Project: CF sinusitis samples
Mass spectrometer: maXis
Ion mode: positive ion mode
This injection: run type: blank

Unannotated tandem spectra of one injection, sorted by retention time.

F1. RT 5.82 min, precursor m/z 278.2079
'97.9907' '203',
'98.9821' '181',
'114.9155' '228',
'115.0073' '246',
'116.9283' '315',
'117.9347' '177',
'150.0550' '203',
'151.0598' '1000',
'154.9456' '250',
'162.9489' '259',
'166.0836' '259',
'167.0904' '479',
'170.9663' '267',
'173.9273' '203',
'184.8953' '241',
'199.9350' '185',
'200.9211' '190',
'201.9266' '284',
'207.9923' '228',
'210.0149' '190',
'213.9207' '267',
'214.9057' '237',
'225.0291' '233',
'229.9246' '203',
'230.9306' '224',
'234.9504' '211',
'236.9484' '332',
'262.9216' '284'

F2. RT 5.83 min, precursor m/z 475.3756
'133.0474' '444',
'135.0478' '133',
'149.0410' '394',
'153.0021' '126',
'167.0544' '133',
'200.0600' '385',
'202.0001' '176',
'207.0632' '798',
'208.0708' '207',
'209.0630' '173',
'223.0578' '1000',
'224.0605' '266',
'225.0672' '235',
'242.9597' '138',
'288.8771' '131',
'312.8357' '154',
'322.8980' '126',
'342.8774' '147',
'365.8660' '140',
'375.8457' '131',
'386.9260' '138',
'401.8570' '131',
'404.0182' '166',
'408.8931' '150',
'432.8610' '154',
'447.3437' '133',
'471.8396' '131',
'473.3117' '294'

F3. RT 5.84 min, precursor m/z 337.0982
'143.9936' '310',
'166.0835' '386',
'198.9091' '324',
'211.1008' '331',
'224.8858' '317',
'230.9246' '352',
'232.8672' '345',
'236.9637' '379',
'240.8580' '386',
'242.9256' '379',
'243.8944' '379',
'245.9937' '427',
'254.8620' '365',
'256.8962' '393',
'258.8812' '483',
'263.8550' '476',
'274.8848' '497',
'275.8954' '448',
'276.8838' '490',
'277.9586' '497',
'278.8996' '338',
'284.8793' '338',
'286.8950' '365',
'288.8974' '359',
'289.1681' '352',
'294.9022' '1000',
'303.3554' '421',
'309.9209' '386'

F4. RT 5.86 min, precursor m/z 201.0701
'96.9336' '187',
'97.9878' '214',
'100.0741' '221',
'101.9457' '294',
'114.9496' '239',
'116.0018' '221',
'116.9275' '242',
'120.9514' '367',
'122.9464' '1000',
'134.0736' '156',
'135.9420' '180',
'138.9613' '166',
'140.9548' '619',
'150.9517' '211',
'150.9731' '170',
'152.9504' '173',
'157.9551' '197',
'158.9662' '571',
'159.9675' '180',
'160.9052' '156',
'160.9405' '201',
'160.9627' '170',
'174.9813' '156',
'176.9766' '363',
'177.9741' '211',
'182.9305' '156',
'189.0452' '194',
'196.9046' '173'

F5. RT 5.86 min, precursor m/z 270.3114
'91.9557' '231',
'97.9893' '195',
'98.0104' '178',
'115.9954' '376',
'132.9284' '132',
'133.9330' '172',
'140.9908' '142',
'145.0103' '158',
'156.1684' '340',
'158.1869' '1000',
'158.9145' '175',
'159.1870' '152',
'160.9153' '135',
'164.9160' '198',
'172.9261' '129',
'174.8997' '162',
'181.9171' '185',
'182.9386' '162',
'194.9712' '129',
'195.0630' '172',
'201.9492' '178',
'206.9804' '145',
'209.9428' '129',
'212.1372' '132',
'222.9234' '195',
'241.8567' '132',
'244.9211' '165',
'270.3109' '719'

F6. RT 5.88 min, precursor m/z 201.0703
'101.9502' '242',
'115.0905' '148',
'116.9288' '191',
'117.9347' '173',
'119.9585' '235',
'122.9465' '906',
'128.1378' '235',
'132.9628' '318',
'135.9420' '357',
'139.9529' '242',
'140.9579' '1000',
'141.9518' '231',
'144.9240' '152',
'148.9721' '195',
'150.9715' '347',
'157.9526' '206',
'158.9657' '469',
'160.9703' '556',
'164.9620' '213',
'168.9642' '191',
'169.9607' '159',
'174.9708' '191',
'176.9768' '740',
'177.9608' '177',
'177.9797' '130',
'180.9521' '191',
'186.9359' '155',
'194.9046' '148'

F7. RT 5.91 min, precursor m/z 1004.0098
'643.9951' '278',
'656.8257' '124',
'682.3519' '207',
'700.8317' '118',
'754.6659' '213',
'778.2855' '391',
'802.5792' '349',
'802.7484' '302',
'814.7183' '290',
'816.6622' '166',
'828.9872' '172',
'856.6614' '172',
'890.6838' '237',
'908.9213' '142',
'934.2349' '408',
'943.9838' '1000',
'944.1013' '320',
'944.9784' '639',
'945.9935' '130'

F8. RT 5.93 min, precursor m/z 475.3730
'132.0396' '144',
'133.0495' '227',
'134.0459' '127',
'135.0524' '134',
'149.0385' '325',
'150.0428' '127',
'167.0509' '122',
'169.0512' '175',
'207.0659' '737',
'208.0665' '270',
'223.0613' '1000',
'224.0608' '517',
'225.0787' '225',
'235.0956' '160',
'242.0610' '165',
'268.8732' '132',
'290.8864' '160',
'292.8890' '132',
'299.9025' '129',
'300.8303' '163',
'319.8797' '132',
'329.9815' '134',
'380.8160' '127',
'386.1630' '122',
'387.8700' '136',
'388.8878' '139',
'407.9841' '127',
'434.8590' '132'

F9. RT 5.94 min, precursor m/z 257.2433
'102.0910' '372',
'109.0632' '291',
'115.0692' '291',
'126.9847' '277',
'136.9253' '324',
'140.9105' '331',
'141.1066' '344',
'158.9271' '811',
'167.0235' '385',
'169.0254' '406',
'173.9299' '297',
'176.9349' '419',
'181.9842' '358',
'182.9090' '392',
'186.9223' '338',
'194.9101' '385',
'195.9395' '365',
'196.9129' '297',
'198.1128' '344',
'198.9141' '771',
'216.9293' '1000',
'218.9372' '392',
'221.1027' '344',
'231.9237' '338',
'234.9366' '304',
'236.9439' '480',
'252.9339' '365',
'254.9573' '358'

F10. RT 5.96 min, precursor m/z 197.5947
'118.9461' '267',
'122.9439' '318',
'128.9817' '267',
'129.0607' '542',
'130.0530' '246',
'132.0053' '259',
'132.9032' '288',
'138.0634' '385',
'138.9503' '576',
'140.9565' '403',
'145.0726' '280',
'147.0714' '309',
'148.9751' '1000',
'150.0672' '271',
'156.0780' '945',
'156.9614' '873',
'158.9686' '470',
'162.9489' '271',
'164.9812' '250',
'165.0819' '852',
'166.9515' '271',
'168.0733' '250',
'169.0642' '288',
'172.9392' '250',
'174.9687' '737',
'176.9781' '598',
'177.0831' '682',
'186.0835' '313'

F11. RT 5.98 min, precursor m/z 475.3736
'133.0455' '356',
'149.0417' '822',
'150.0428' '209',
'152.1417' '198',
'167.0497' '336',
'202.0691' '265',
'207.0632' '1000',
'208.0719' '332',
'209.0614' '395',
'210.0640' '182',
'218.8858' '229',
'222.7837' '221',
'223.0586' '526',
'224.0586' '206',
'225.0743' '379',
'263.0119' '261',
'280.0662' '206',
'284.8021' '182',
'300.9408' '316',
'310.8430' '237',
'332.8436' '213',
'336.8312' '209',
'337.2843' '237',
'348.8064' '194',
'368.8756' '213',
'387.1531' '206',
'433.2420' '186',
'473.3083' '375'

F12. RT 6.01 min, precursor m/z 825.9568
'158.9597' '346',
'205.0921' '302',
'238.1139' '415',
'254.1445' '239',
'284.1509' '264',
'459.7447' '409',
'494.8434' '333',
'502.7818' '251',
'538.7870' '226',
'551.0374' '289',
'558.8762' '289',
'594.7725' '220',
'614.8928' '308',
'616.8387' '214',
'645.7437' '170',
'657.7645' '233',
'663.0168' '302',
'667.6832' '239',
'695.1113' '251',
'709.9494' '176',
'712.8795' '271',
'741.6830' '283',
'749.0561' '415',
'754.7479' '289',
'758.8102' '346',
'785.6650' '271',
'817.5668' '195',
'825.9470' '1000'

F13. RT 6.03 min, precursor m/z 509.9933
'126.0267' '396',
'150.0404' '595',
'209.0700' '514',
'212.9147' '469',
'308.8777' '351',
'309.0421' '577',
'343.8916' '648',
'358.8727' '478',
'359.2271' '369',
'370.8735' '1000',
'372.8846' '658',
'387.8347' '567',
'388.9028' '351',
'390.8663' '396',
'403.3944' '396',
'413.2428' '396',
'424.4718' '631',
'426.3724' '406',
'426.8615' '387',
'427.1000' '378',
'427.1617' '423',
'443.1569' '351',
'449.7883' '478',
'454.4813' '658',
'455.8527' '487',
'472.8084' '351',
'473.8172' '459',
'505.0334' '378'

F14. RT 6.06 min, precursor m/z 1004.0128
'636.7229' '339',
'702.6822' '232',
'737.6831' '411',
'742.0733' '268',
'762.2184' '527',
'787.7023' '259',
'790.7271' '339',
'810.1746' '455',
'820.7109' '509',
'841.6759' '295',
'844.6173' '384',
'845.6124' '205',
'855.6365' '473',
'858.5905' '447',
'877.6591' '161',
'895.8944' '348',
'902.7100' '464',
'934.3140' '170',
'943.9765' '706',
'944.0535' '1000',
'944.1641' '161',
'944.9694' '339',
'945.9916' '527',
'946.5444' '80',
'946.9853' '277'

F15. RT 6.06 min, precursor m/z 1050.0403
'126.0468' '198',
'129.0490' '1000',
'169.0668' '198',
'280.8361' '97',
'294.9191' '122',
'519.7913' '206',
'629.3074' '134',
'768.7377' '156',
'844.3050' '298',
'855.0777' '181',
'869.6649' '126',
'899.6153' '88',
'938.6319' '181',
'944.0195' '181',
'964.8105' '164',
'965.7256' '122',
'967.8666' '113',
'1005.9398' '113',
'1006.0282' '130',
'1006.9603' '219',
'1015.1068' '71'

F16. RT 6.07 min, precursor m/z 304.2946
'91.0529' '936',
'119.0004' '484',
'133.0570' '323',
'147.1124' '573',
'155.0150' '484',
'173.9404' '621',
'192.9479' '419',
'196.9157' '484',
'200.8872' '484',
'201.0791' '403',
'212.2338' '1000',
'213.2412' '814',
'224.9366' '339',
'228.9058' '323',
'234.9308' '411',
'236.9851' '218',
'238.8730' '411',
'249.8951' '427',
'254.8842' '387',
'254.9223' '290',
'256.0484' '282',
'268.9091' '557',
'284.1677' '468',
'290.9068' '597',
'295.1823' '436',
'298.7972' '234',
'302.2160' '427',
'304.2984' '427'

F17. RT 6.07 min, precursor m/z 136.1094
'89.9458' '523',
'91.0514' '386',
'106.0601' '402',
'116.9290' '780',
'117.9325' '326',
'120.0770' '439',
'121.0844' '1000',
'122.0918' '477',
'133.9722' '455',
'134.0966' '341',
'136.1091' '348'

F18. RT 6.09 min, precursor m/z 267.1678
'98.9818' '1000',
'100.9860' '67',
'102.0870' '84',
'132.9697' '67',
'140.9105' '73',
'144.0939' '86',
'147.9754' '90',
'151.0391' '87',
'158.9572' '70',
'162.9133' '98',
'169.0150' '86',
'183.0409' '83',
'201.9109' '89',
'212.9263' '102',
'214.9436' '61',
'216.8765' '75',
'221.9439' '86',
'222.9234' '104',
'223.0214' '87',
'230.9276' '70',
'235.1169' '104',
'237.1138' '95',
'238.8915' '64',
'254.9096' '63'

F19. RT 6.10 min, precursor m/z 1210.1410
'134.9969' '116',
'287.9713' '107',
'288.7080' '94',
'289.1485' '1000',
'290.1499' '342',
'291.1526' '118',
'292.0212' '72',
'292.2627' '44',
'292.8550' '99',
'293.1275' '88',
'307.1026' '135',
'307.1611' '174',
'573.0272' '116',
'703.2415' '47',
'828.6263' '69',
'879.6648' '141',
'944.0071' '196',
'945.9695' '124',
'1020.1348' '50',
'1022.5517' '105',
'1033.6805' '83',
'1060.0031' '154',
'1065.1345' '110',
'1086.6500' '130',
'1087.0175' '165',
'1094.5367' '74',
'1180.9901' '47'

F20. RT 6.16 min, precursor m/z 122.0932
'92.0454' '373',
'98.9564' '96',
'101.9322' '249',
'103.0534' '328',
'106.0613' '1000',
'108.0741' '316',
'120.0818' '282',
'122.0944' '260'

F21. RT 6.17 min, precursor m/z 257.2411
'97.9926' '460',
'104.9440' '540',
'125.0945' '442',
'133.0455' '265',
'134.9368' '469',
'137.0394' '398',
'140.9099' '1000',
'146.9363' '513',
'166.9206' '283',
'172.9261' '575',
'179.0323' '442',
'187.0665' '336',
'188.9686' '389',
'194.9064' '876',
'198.9095' '487',
'198.9372' '460',
'199.9140' '920',
'200.9262' '451',
'201.9124' '381',
'216.9241' '487',
'216.9429' '310',
'218.9329' '425',
'228.9239' '549',
'234.9389' '416',
'236.9419' '770',
'248.9365' '398',
'252.9371' '336',
'254.9558' '389'

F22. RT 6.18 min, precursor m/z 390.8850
'133.0592' '223',
'149.0176' '1000',
'150.0217' '266',
'167.0287' '245',
'197.9308' '250',
'200.9408' '287',
'209.1132' '261',
'260.9021' '255',
'261.0983' '292',
'262.8990' '245',
'269.2584' '255',
'269.9119' '303',
'276.8879' '277',
'306.9012' '362',
'310.9132' '292',
'311.1870' '261',
'318.0705' '362',
'321.0233' '335',
'322.8966' '271',
'326.8941' '410',
'330.0248' '255',
'330.9112' '335',
'333.1233' '229',
'339.9283' '282',
'350.8649' '319',
'352.3576' '298',
'387.1491' '330',
'388.8936' '239'

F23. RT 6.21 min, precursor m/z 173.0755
'103.0484' '646',
'116.9297' '504',
'117.0093' '460',
'119.9576' '310',
'134.9345' '425',
'134.9738' '531',
'135.1033' '451',
'138.9471' '1000',
'148.9503' '460',
'156.9579' '416',
'157.0884' '460'

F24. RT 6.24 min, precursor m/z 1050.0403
'129.0493' '1000',
'132.8963' '126',
'146.0547' '69',
'366.1385' '129',
'399.4430' '90',
'734.2062' '108',
'750.7074' '75',
'752.3223' '219',
'779.8464' '117',
'822.1026' '192',
'834.7157' '141',
'900.7916' '114',
'905.6602' '66',
'912.2062' '75',
'921.7340' '99',
'921.9153' '117',
'936.5966' '117',
'939.0892' '99',
'944.9531' '81',
'945.0204' '96',
'945.9873' '129',
'947.6652' '114',
'979.7035' '90',
'983.8441' '75',
'1005.9461' '141'

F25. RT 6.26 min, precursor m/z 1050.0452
'129.0488' '1000',
'130.0530' '374',
'204.0844' '132',
'247.1374' '332',
'520.2723' '247',
'779.7686' '337',
'799.8077' '174',
'812.7824' '290',
'860.8195' '211',
'918.7999' '268',
'919.1377' '168',
'928.0891' '311',
'943.9785' '111',
'965.4535' '226',
'1005.9777' '68',
'1006.9942' '126',
'1011.3755' '258'

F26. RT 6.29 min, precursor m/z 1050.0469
'129.0511' '1000',
'130.0530' '206',
'282.1182' '255',
'803.6790' '158',
'845.1958' '212',
'891.7532' '230',
'893.2039' '260',
'902.6860' '224',
'905.0974' '249',
'910.3438' '309',
'914.5579' '97',
'937.1387' '388',
'943.9946' '212',
'945.9384' '103',
'1006.9230' '267'

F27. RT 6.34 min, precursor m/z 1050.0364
'128.0612' '206',
'129.0511' '1000',
'130.0508' '176',
'556.1882' '113',
'623.0524' '96',
'623.9568' '90',
'848.1433' '143',
'857.3430' '146',
'859.1854' '256',
'877.2818' '133',
'881.6433' '47',
'908.7953' '206',
'915.3586' '146',
'916.1776' '140',
'930.9469' '113',
'940.7794' '156',
'943.9562' '163',
'961.5987' '63',
'977.0268' '100',
'999.7698' '43',
'1006.9752' '106'

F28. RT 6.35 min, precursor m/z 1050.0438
'120.0797' '340',
'121.8966' '289',
'129.0494' '1000',
'506.8597' '390',
'596.8905' '220',
'696.2556' '50',
'846.6486' '132',
'866.7271' '258',
'870.6688' '415',
'889.7041' '176',
'891.8186' '289',
'900.6423' '208',
'900.6960' '371',
'914.6843' '126',
'916.2981' '283',
'945.0571' '308',
'950.6450' '226',
'950.7003' '239',
'956.4648' '164',
'966.6782' '358',
'969.0372' '233',
'969.7436' '251',
'1005.9515' '170',
'1007.9860' '101'

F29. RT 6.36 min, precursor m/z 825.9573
'124.0793' '397',
'159.0902' '424',
'211.1123' '497',
'291.0935' '331',
'294.9396' '159',
'322.8336' '40',
'391.2244' '338',
'417.1967' '245',
'442.2984' '338',
'480.8087' '397',
'512.3002' '338',
'605.7382' '305',
'634.6957' '417',
'641.8555' '278',
'645.6425' '99',
'650.7346' '172',
'662.2279' '258',
'678.6659' '371',
'689.2627' '450',
'696.8018' '159',
'696.8806' '66',
'702.7086' '292',
'721.1021' '159',
'746.7049' '152',
'765.6508' '179',
'770.6425' '139',
'825.9563' '1000'

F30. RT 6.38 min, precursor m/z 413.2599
'135.1079' '431',
'178.9152' '396',
'184.9440' '396',
'208.9089' '379',
'214.0692' '388',
'236.9208' '474',
'237.1110' '543',
'270.9133' '379',
'274.8881' '811',
'292.9027' '517',
'301.1410' '431',
'304.8442' '379',
'305.8214' '457',
'310.9215' '561',
'310.9904' '457',
'313.2124' '629',
'314.8488' '414',
'316.8458' '517',
'326.9553' '371',
'328.8978' '362',
'334.8631' '1000',
'337.0577' '457',
'338.8504' '422',
'350.8575' '440',
'352.8689' '500',
'357.3925' '431',
'370.8782' '422',
'374.8779' '707'

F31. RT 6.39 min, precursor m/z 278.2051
'101.9503' '240',
'116.9258' '395',
'119.0807' '231',
'122.9469' '198',
'127.0655' '231',
'134.9389' '231',
'150.9633' '231',
'151.0608' '1000',
'155.9199' '336',
'156.8864' '235',
'162.9336' '302',
'166.0840' '210',
'167.0930' '227',
'170.9585' '219',
'177.9024' '214',
'180.9400' '244',
'180.9500' '311',
'205.9652' '206',
'208.9463' '302',
'213.9178' '319',
'230.9821' '256',
'231.9267' '311',
'238.9253' '206',
'248.9459' '227',
'249.9046' '273',
'254.9637' '273',
'258.1418' '269',
'263.8906' '269'

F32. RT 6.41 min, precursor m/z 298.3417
'121.1024' '470',
'140.9123' '1000',
'158.1867' '909',
'161.9393' '462',
'170.9689' '379',
'175.9039' '470',
'176.9243' '379',
'183.0732' '379',
'184.2032' '424',
'184.9007' '424',
'184.9386' '379',
'187.0230' '318',
'195.9116' '318',
'196.9046' '333',
'214.9138' '318',
'218.9447' '303',
'223.0987' '447',
'224.9425' '417',
'231.9237' '439',
'232.9244' '402',
'236.9300' '455',
'248.9400' '447',
'250.9407' '470',
'254.8747' '402',
'256.0994' '303',
'258.8905' '386',
'280.9061' '470',
'298.3402' '970'

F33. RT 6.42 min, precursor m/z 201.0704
'101.9480' '303',
'116.9340' '148',
'120.9498' '303',
'121.0981' '190',
'122.9463' '532',
'131.9665' '90',
'140.9569' '1000',
'142.9562' '194',
'144.8570' '45',
'145.9513' '155',
'148.9697' '158',
'148.9867' '206',
'150.9523' '174',
'150.9731' '264',
'151.9528' '135',
'156.9687' '148',
'158.9659' '884',
'159.9725' '87',
'160.9667' '271',
'176.9769' '116',
'178.9818' '252',
'194.9870' '216'

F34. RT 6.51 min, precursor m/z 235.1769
'112.9231' '536',
'114.9518' '555',
'119.0721' '327',
'122.0922' '400',
'123.9286' '336',
'132.9307' '400',
'133.1006' '427',
'134.9392' '682',
'137.9285' '500',
'140.9175' '255',
'142.9304' '464',
'146.9073' '491',
'149.0426' '354',
'156.9861' '591',
'157.0834' '455',
'160.9708' '409',
'164.9237' '854',
'173.1146' '418',
'173.9325' '482',
'186.9332' '400',
'191.9513' '318',
'193.0972' '418',
'194.9046' '245',
'200.9426' '1000',
'212.9409' '473',
'216.9280' '309',
'218.9344' '482',
'228.9449' '309'

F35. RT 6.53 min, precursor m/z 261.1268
'97.9966' '312',
'101.9483' '432',
'119.0026' '328',
'130.9966' '416',
'134.9368' '288',
'136.9276' '360',
'158.9070' '472',
'158.9245' '568',
'162.9260' '448',
'195.0685' '360',
'199.9040' '384',
'199.9687' '352',
'200.9219' '1000',
'202.9148' '400',
'207.9406' '376',
'208.9578' '280',
'210.9157' '368',
'216.9264' '504',
'218.9294' '592',
'220.9311' '280',
'226.9078' '480',
'235.8835' '296',
'236.9430' '456',
'248.9397' '368',
'250.8651' '312',
'250.9407' '336',
'251.0700' '416',
'254.9605' '680'

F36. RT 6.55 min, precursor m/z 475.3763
'133.0459' '215',
'149.0437' '402',
'150.0453' '164',
'179.1842' '164',
'200.0619' '164',
'201.0311' '170',
'207.0636' '1000',
'210.0697' '167',
'223.0579' '839',
'224.0603' '511',
'225.0774' '238',
'226.2787' '199',
'227.0578' '196',
'227.0788' '190',
'261.8642' '190',
'269.9283' '209',
'283.8423' '219',
'300.8820' '164',
'305.2022' '190',
'331.2154' '170',
'390.8899' '167',
'391.1575' '170',
'407.8474' '232',
'411.3960' '199',
'430.8840' '170',
'469.1588' '167',
'472.2503' '225',
'473.3176' '694'

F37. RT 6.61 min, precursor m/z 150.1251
'120.0785' '198',
'121.0843' '52',
'134.0941' '492',
'135.1012' '1000',
'136.1033' '109',
'150.1250' '146'

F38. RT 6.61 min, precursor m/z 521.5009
'281.1530' '455',
'343.0728' '438',
'368.9712' '420',
'386.4716' '527',
'386.9612' '411',
'395.4792' '1000',
'395.8871' '473',
'395.9702' '518',
'405.2072' '527',
'411.8442' '447',
'424.4674' '428',
'424.9763' '464',
'426.4628' '464',
'433.4761' '482',
'433.7433' '536',
'442.4827' '554',
'443.8484' '527',
'451.1188' '482',
'451.4855' '464',
'457.0262' '420',
'460.4960' '661',
'464.3262' '428',
'480.4757' '669',
'480.9860' '527',
'489.9768' '509',
'498.4792' '518',
'507.4862' '625',
'509.8302' '455'

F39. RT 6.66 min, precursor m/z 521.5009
'104.1044' '562',
'140.1390' '404',
'184.0716' '570',
'245.0955' '491',
'263.2282' '474',
'291.2259' '597',
'301.1375' '474',
'302.1365' '447',
'303.1509' '544',
'323.0733' '421',
'368.4476' '447',
'376.8611' '491',
'406.8473' '500',
'432.8775' '491',
'442.4851' '702',
'442.9977' '544',
'451.4909' '1000',
'451.9807' '421',
'454.9226' '518',
'456.7922' '430',
'466.3138' '518',
'473.9818' '562',
'483.1462' '465',
'498.4821' '570',
'499.4672' '553',
'507.4872' '482',
'509.0172' '535',
'519.3422' '482'

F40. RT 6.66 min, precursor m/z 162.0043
'97.9887' '504',
'115.0550' '618',
'116.9254' '423',
'116.9715' '480',
'119.0764' '366',
'120.0785' '374',
'120.9382' '512',
'121.0871' '325',
'122.0174' '358',
'134.0922' '1000',
'135.1048' '374',
'140.9530' '374',
'146.0853' '642',
'149.1210' '521'

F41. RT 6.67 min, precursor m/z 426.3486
'133.0455' '465',
'136.0046' '553',
'149.0429' '1000',
'150.0426' '465',
'167.0569' '597',
'179.0563' '465',
'184.0735' '368',
'219.9825' '465',
'226.9108' '377',
'226.9558' '324',
'231.8873' '605',
'233.0677' '404',
'236.0455' '386',
'245.9281' '491',
'252.0769' '562',
'274.9012' '509',
'277.3120' '395',
'281.8642' '465',
'294.7141' '412',
'299.1895' '412',
'301.2032' '412',
'302.1295' '342',
'318.9087' '404',
'341.2248' '465',
'344.8481' '553',
'358.1567' '535',
'358.8538' '412',
'365.0062' '324'

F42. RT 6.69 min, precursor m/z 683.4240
'177.1070' '610',
'302.1434' '594',
'340.8169' '922',
'342.0488' '719',
'351.8497' '688',
'353.0939' '1000',
'370.8812' '594',
'403.8702' '844',
'406.2574' '625',
'420.2142' '562',
'447.8573' '703',
'480.8480' '641',
'500.7756' '688',
'509.8661' '656',
'518.8887' '672',
'522.9039' '844',
'524.8080' '562',
'525.0131' '859',
'540.7474' '813',
'587.7846' '844',
'592.7599' '578',
'597.2990' '578',
'603.8294' '500',
'606.7721' '562',
'613.3786' '625',
'630.7660' '610',
'635.9949' '578',
'681.0477' '578'

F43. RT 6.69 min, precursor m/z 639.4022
'236.1892' '146',
'277.0005' '197',
'283.8926' '193',
'324.2727' '205',
'363.2137' '188',
'365.1165' '209',
'366.8831' '155',
'369.0438' '155',
'371.1534' '138',
'411.0933' '121',
'429.8972' '176',
'451.4824' '205',
'468.2928' '188',
'480.2241' '188',
'482.8400' '125',
'487.7766' '197',
'494.7991' '193',
'495.0648' '218',
'496.8154' '138',
'504.9707' '155',
'509.0980' '197',
'557.4186' '205',
'563.9169' '222',
'578.1456' '172',
'581.6537' '180',
'610.0758' '172',
'637.1498' '218',
'639.3983' '1000'

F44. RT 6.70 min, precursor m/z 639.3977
'184.0627' '114',
'202.1218' '206',
'280.9762' '231',
'293.1275' '100',
'302.1295' '36',
'352.1745' '174',
'380.3384' '78',
'406.8513' '139',
'420.3366' '214',
'426.8492' '224',
'432.7823' '107',
'467.1909' '139',
'474.9919' '125',
'490.7645' '142',
'496.9352' '153',
'500.7222' '135',
'506.7746' '128',
'507.9536' '125',
'510.8462' '53',
'523.8874' '153',
'562.8257' '128',
'564.7442' '93',
'580.0996' '149',
'595.2579' '100',
'639.3928' '1000'

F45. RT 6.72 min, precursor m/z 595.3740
'135.0015' '177',
'149.0717' '310',
'242.0486' '279',
'274.8947' '208',
'301.1306' '212',
'318.8056' '265',
'340.8904' '164',
'388.8387' '159',
'412.8868' '128',
'418.1647' '248',
'433.8842' '248',
'438.2520' '265',
'442.8511' '199',
'445.7917' '283',
'451.7404' '283',
'472.5228' '137',
'473.3062' '265',
'475.5776' '168',
'495.7691' '146',
'499.1336' '173',
'502.8888' '203',
'508.7747' '137',
'509.2506' '177',
'512.8183' '142',
'515.2051' '226',
'533.0649' '137',
'542.2479' '199',
'595.3760' '1000'

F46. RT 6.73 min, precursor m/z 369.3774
'100.0721' '137',
'111.0801' '143',
'137.1303' '146',
'151.1418' '113',
'157.0160' '154',
'162.9412' '137',
'171.1120' '148',
'208.8830' '172',
'208.9118' '127',
'211.9401' '181',
'234.0683' '159',
'260.9118' '224',
'270.8740' '129',
'275.1488' '127',
'277.1695' '129',
'280.8928' '183',
'281.1630' '135',
'286.8570' '129',
'300.1886' '124',
'300.2334' '224',
'301.2170' '162',
'303.9588' '129',
'324.3204' '1000',
'325.3239' '553',
'326.3330' '132',
'327.8808' '216',
'343.2313' '132',
'350.9021' '156'

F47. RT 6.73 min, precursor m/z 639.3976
'135.0038' '172',
'177.1123' '182',
'184.0627' '182',
'240.2438' '179',
'273.8628' '179',
'321.0197' '165',
'384.8578' '126',
'405.3113' '126',
'430.8014' '239',
'438.1812' '133',
'438.9022' '172',
'444.8426' '172',
'451.1273' '151',
'453.3407' '207',
'460.6967' '175',
'476.8023' '161',
'482.0532' '203',
'486.7925' '154',
'505.7805' '165',
'514.7806' '126',
'514.8303' '186',
'515.7563' '133',
'544.4328' '207',
'544.7393' '151',
'568.7951' '193',
'573.4036' '193',
'604.7639' '207',
'639.3965' '1000'

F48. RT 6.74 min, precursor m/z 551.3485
'115.9617' '244',
'118.9266' '244',
'122.9425' '249',
'176.9719' '219',
'211.0429' '219',
'232.9310' '293',
'265.1107' '254',
'312.9026' '234',
'319.1859' '219',
'323.1054' '274',
'339.9503' '318',
'367.3147' '308',
'386.4732' '293',
'391.3661' '284',
'401.9009' '269',
'402.9988' '244',
'407.8675' '293',
'419.1134' '308',
'424.9517' '254',
'432.8278' '219',
'435.4734' '229',
'436.7909' '239',
'446.8404' '234',
'472.9855' '234',
'480.2706' '264',
'481.8085' '279',
'519.4374' '279',
'551.3447' '1000'

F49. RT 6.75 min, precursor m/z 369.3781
'119.0829' '78',
'123.0771' '88',
'127.1440' '90',
'137.1303' '87',
'160.0732' '107',
'171.1693' '87',
'196.9129' '121',
'207.0834' '83',
'239.1284' '82',
'242.9225' '80',
'254.1095' '82',
'279.0081' '88',
'286.8444' '158',
'293.8435' '95',
'294.8951' '85',
'299.1826' '90',
'299.8921' '121',
'301.8978' '109',
'312.3853' '105',
'323.6530' '82',
'323.8428' '83',
'324.3196' '1000',
'325.3255' '172',
'326.3161' '179',
'327.9276' '88',
'328.3784' '104',
'341.2372' '92',
'348.8584' '85'

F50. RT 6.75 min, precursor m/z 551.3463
'103.0080' '189',
'134.9992' '214',
'163.0708' '181',
'194.9323' '198',
'220.9281' '222',
'255.1162' '222',
'282.1115' '210',
'282.9344' '198',
'288.9041' '251',
'308.1017' '202',
'315.1455' '181',
'316.8755' '214',
'367.1194' '156',
'385.8658' '156',
'395.4833' '181',
'396.8380' '247',
'397.8178' '181',
'402.0206' '189',
'413.1578' '177',
'416.8959' '181',
'422.8538' '161',
'447.1753' '152',
'457.1751' '152',
'462.3031' '226',
'474.8401' '173',
'509.1967' '152',
'535.2220' '161',
'551.3408' '1000'

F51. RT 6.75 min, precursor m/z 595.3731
'113.0606' '221',
'135.0038' '216',
'171.0625' '271',
'184.0708' '241',
'225.0560' '191',
'274.8848' '176',
'284.9532' '166',
'321.1588' '296',
'330.1333' '176',
'392.1815' '211',
'392.3353' '241',
'398.8426' '85',
'401.0515' '136',
'409.8554' '216',
'412.9070' '251',
'414.8991' '206',
'424.8368' '171',
'438.1979' '307',
'438.8855' '236',
'440.8640' '256',
'448.8434' '55',
'460.8206' '216',
'502.7951' '241',
'516.4481' '392',
'522.6400' '106',
'548.7552' '50',
'588.4989' '121',
'595.3680' '1000'
